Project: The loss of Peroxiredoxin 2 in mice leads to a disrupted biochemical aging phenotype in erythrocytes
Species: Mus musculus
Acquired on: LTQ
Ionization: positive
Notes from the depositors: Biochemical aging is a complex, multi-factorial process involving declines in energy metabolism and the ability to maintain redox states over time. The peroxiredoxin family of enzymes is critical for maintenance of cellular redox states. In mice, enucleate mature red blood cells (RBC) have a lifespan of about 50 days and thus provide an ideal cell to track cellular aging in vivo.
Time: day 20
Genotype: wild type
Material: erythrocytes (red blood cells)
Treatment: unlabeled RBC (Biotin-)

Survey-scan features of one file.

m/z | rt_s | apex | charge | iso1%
235.1 | 297 | 3.5e4 | - | -
630.3 | 297 | 2.7e4 | 1 | 52
635.3 | 297 | 2.5e4 | - | -
688.8 | 297 | 1.8e4 | - | -
349.1 | 298 | 2.6e4 | - | -
444.1 | 298 | 2.1e4 | - | -
472.2 | 298 | 1.1e4 | - | -
348.0 | 298 | 5.1e4 | - | -
389.2 | 298 | 4.5e4 | - | -
352.3 | 298 | 3.7e4 | - | -
388.1 | 298 | 3.3e4 | - | -
296.2 | 298 | 2.4e4 | - | -
834.5 | 298 | 1.9e4 | - | -
473.3 | 298 | 1.8e4 | - | -
462.4 | 298 | 1.1e4 | - | -
480.1 | 298 | 1.0e4 | - | -
674.2 | 298 | 2.0e4 | - | -
113.2 | 298 | 1.6e4 | - | -
370.3 | 299 | 2.8e4 | - | -
706.4 | 299 | 1.6e4 | - | -
452.1 | 299 | 1.4e4 | - | -
576.2 | 299 | 3.9e4 | 1 | 51
353.4 | 299 | 3.0e4 | - | -
314.2 | 299 | 2.8e4 | - | -
374.2 | 299 | 1.5e4 | - | -
436.1 | 299 | 1.0e4 | - | -
505.4 | 300 | 2.8e4 | 1 | 41
676.3 | 300 | 1.4e4 | - | -
522.2 | 300 | 1.3e4 | - | -
529.5 | 300 | 1.2e4 | - | -
327.3 | 300 | 2.3e4 | - | -
832.3 | 300 | 2.3e4 | - | -
358.1 | 300 | 1.9e4 | - | -
524.1 | 300 | 1.6e4 | - | -
501.5 | 300 | 1.3e4 | - | -
620.1 | 300 | 1.1e4 | - | -
311.2 | 301 | 5.3e4 | - | -
328.0 | 301 | 5.1e4 | - | -
466.2 | 301 | 2.4e4 | - | -
320.1 | 301 | 2.1e4 | - | -
500.3 | 301 | 2.1e4 | - | -
461.5 | 301 | 1.8e4 | - | -
467.1 | 301 | 1.4e4 | - | -
607.5 | 301 | 1.3e4 | - | -
768.3 | 301 | 1.0e4 | 1 | 59
463.9 | 301 | 5.4e4 | - | -
448.2 | 301 | 2.7e4 | - | -
512.2 | 301 | 2.5e4 | - | -
449.2 | 301 | 2.2e4 | - | -
471.3 | 301 | 1.3e4 | - | -
364.1 | 301 | 1.3e4 | - | -
517.3 | 301 | 2.8e4 | - | -
242.2 | 301 | 2.6e4 | - | -
831.9 | 301 | 1.6e4 | - | -
538.3 | 301 | 1.3e4 | - | -
411.1 | 302 | 8.1e4 | - | -
432.3 | 302 | 6.7e4 | - | -
437.2 | 302 | 4.2e4 | - | -
331.4 | 302 | 2.2e4 | - | -
672.3 | 302 | 1.4e4 | - | -
573.0 | 302 | 1.0e4 | - | -
433.3 | 302 | 7.7e4 | 1 | 44
810.3 | 302 | 6.7e4 | - | -
824.7 | 302 | 6.0e4 | - | -
249.1 | 302 | 5.6e4 | - | -
808.2 | 302 | 4.5e4 | 1 | 76
375.4 | 302 | 4.4e4 | 1 | 40
383.3 | 302 | 4.1e4 | - | -
261.2 | 302 | 3.6e4 | - | -
305.3 | 302 | 3.6e4 | - | -
804.7 | 302 | 3.4e4 | - | -
822.8 | 302 | 3.3e4 | - | -
823.8 | 302 | 3.3e4 | - | -
630.3 | 302 | 3.2e4 | - | -
428.1 | 302 | 3.0e4 | - | -
338.2 | 302 | 3.0e4 | - | -
358.6 | 302 | 2.6e4 | - | -
836.5 | 302 | 2.3e4 | - | -
467.7 | 302 | 2.0e4 | - | -
803.6 | 302 | 1.9e4 | - | -
107.1 | 302 | 1.8e4 | - | -
485.1 | 302 | 1.7e4 | - | -
635.4 | 302 | 1.7e4 | - | -
450.1 | 302 | 1.7e4 | - | -
694.6 | 302 | 1.7e4 | - | -
621.4 | 302 | 1.6e4 | - | -
571.2 | 302 | 1.5e4 | - | -
465.2 | 302 | 1.4e4 | - | -
496.7 | 302 | 1.4e4 | - | -
495.1 | 302 | 1.4e4 | - | -
444.3 | 302 | 1.3e4 | - | -
701.5 | 302 | 1.3e4 | - | -
516.3 | 302 | 1.3e4 | - | -
520.3 | 302 | 1.3e4 | - | -
541.4 | 302 | 1.3e4 | - | -
534.4 | 302 | 1.2e4 | - | -
726.5 | 302 | 1.1e4 | - | -
574.2 | 302 | 1.1e4 | - | -
690.5 | 303 | 5.3e4 | 1 | 50
250.1 | 303 | 4.0e4 | - | -
371.4 | 303 | 2.5e4 | - | -
428.4 | 303 | 2.4e4 | - | -
339.2 | 303 | 2.3e4 | - | -
715.0 | 303 | 2.3e4 | - | -
570.1 | 303 | 1.9e4 | - | -
463.4 | 303 | 1.7e4 | - | -
527.6 | 303 | 1.5e4 | - | -
451.1 | 303 | 1.4e4 | - | -
430.3 | 303 | 1.4e4 | - | -
326.4 | 303 | 7.2e4 | - | -
649.4 | 303 | 4.8e4 | - | -
600.3 | 303 | 3.9e4 | - | -
601.3 | 303 | 2.5e4 | 1 | 41
688.3 | 303 | 1.9e4 | - | -
714.2 | 303 | 1.4e4 | - | -
365.4 | 303 | 1.4e4 | - | -
509.6 | 303 | 1.1e4 | - | -
626.6 | 303 | 1.0e4 | - | -
561.4 | 304 | 5.4e4 | 1 | 32
605.5 | 304 | 4.7e4 | 1 | 57
263.3 | 304 | 4.4e4 | - | -
644.4 | 304 | 3.7e4 | - | -
281.2 | 304 | 3.4e4 | - | -
556.3 | 304 | 3.1e4 | - | -
408.3 | 304 | 2.5e4 | - | -
590.5 | 304 | 2.0e4 | - | -
575.1 | 304 | 1.1e4 | - | -
142.2 | 304 | 1.0e4 | - | -
551.2 | 304 | 1.0e4 | - | -
214.2 | 304 | 5.0e4 | - | -
686.4 | 304 | 4.8e4 | 1 | 52
389.3 | 304 | 4.0e4 | - | -
834.0 | 304 | 2.1e4 | - | -
266.3 | 304 | 1.8e4 | - | -
478.2 | 304 | 1.6e4 | - | -
241.2 | 304 | 2.5e4 | - | -
379.2 | 304 | 1.8e4 | - | -
662.6 | 304 | 1.6e4 | - | -
720.5 | 304 | 1.4e4 | - | -
469.3 | 304 | 1.2e4 | - | -
514.5 | 304 | 1.1e4 | - | -
287.1 | 305 | 4.4e4 | - | -
414.3 | 305 | 3.0e4 | - | -
578.2 | 305 | 1.7e4 | - | -
504.3 | 305 | 1.7e4 | - | -
740.3 | 305 | 1.1e4 | - | -
294.2 | 305 | 3.7e4 | - | -
720.2 | 305 | 2.8e4 | - | -
563.4 | 305 | 2.5e4 | - | -
807.7 | 305 | 1.9e4 | - | -
757.6 | 305 | 1.6e4 | - | -
560.3 | 305 | 1.4e4 | - | -
716.2 | 305 | 6.8e4 | 1 | 44
460.2 | 305 | 6.6e4 | 1 | 41
830.3 | 305 | 4.8e4 | 1 | 63
852.9 | 305 | 3.4e4 | - | -
101.3 | 305 | 2.7e4 | - | -
523.3 | 305 | 2.3e4 | - | -
737.9 | 305 | 1.8e4 | - | -
838.4 | 305 | 1.7e4 | - | -
379.5 | 305 | 1.6e4 | - | -
641.6 | 305 | 1.6e4 | - | -
488.3 | 305 | 1.6e4 | - | -
787.8 | 305 | 1.5e4 | - | -
538.9 | 305 | 1.4e4 | - | -
722.5 | 305 | 1.3e4 | - | -
830.8 | 306 | 5.7e4 | - | -
528.2 | 306 | 5.1e4 | 1 | 47
854.0 | 306 | 4.8e4 | - | -
813.3 | 306 | 4.5e4 | - | -
558.4 | 306 | 3.4e4 | 1 | 40
586.2 | 306 | 3.2e4 | 1 | 38
816.5 | 306 | 2.7e4 | - | -
855.8 | 306 | 2.6e4 | - | -
404.3 | 306 | 2.2e4 | - | -
502.3 | 306 | 1.7e4 | - | -
496.3 | 306 | 1.7e4 | - | -
518.5 | 306 | 1.6e4 | - | -
531.4 | 306 | 1.5e4 | - | -
735.4 | 306 | 1.5e4 | - | -
122.2 | 306 | 1.4e4 | - | -
743.1 | 306 | 1.3e4 | - | -
732.6 | 306 | 1.1e4 | - | -
708.3 | 306 | 1.0e4 | - | -
233.3 | 306 | 6.5e4 | - | -
814.7 | 306 | 4.6e4 | - | -
453.1 | 306 | 3.8e4 | - | -
361.3 | 306 | 1.9e4 | - | -
768.5 | 306 | 1.9e4 | - | -
594.4 | 306 | 1.9e4 | - | -
564.5 | 306 | 1.8e4 | - | -
689.5 | 306 | 1.4e4 | - | -
450.2 | 307 | 4.7e4 | - | -
231.1 | 307 | 2.6e4 | - | -
797.7 | 307 | 2.5e4 | - | -
563.6 | 307 | 2.3e4 | - | -
557.4 | 307 | 1.9e4 | - | -
422.2 | 307 | 7.6e4 | - | -
423.3 | 307 | 7.3e4 | - | -
330.1 | 307 | 6.6e4 | - | -
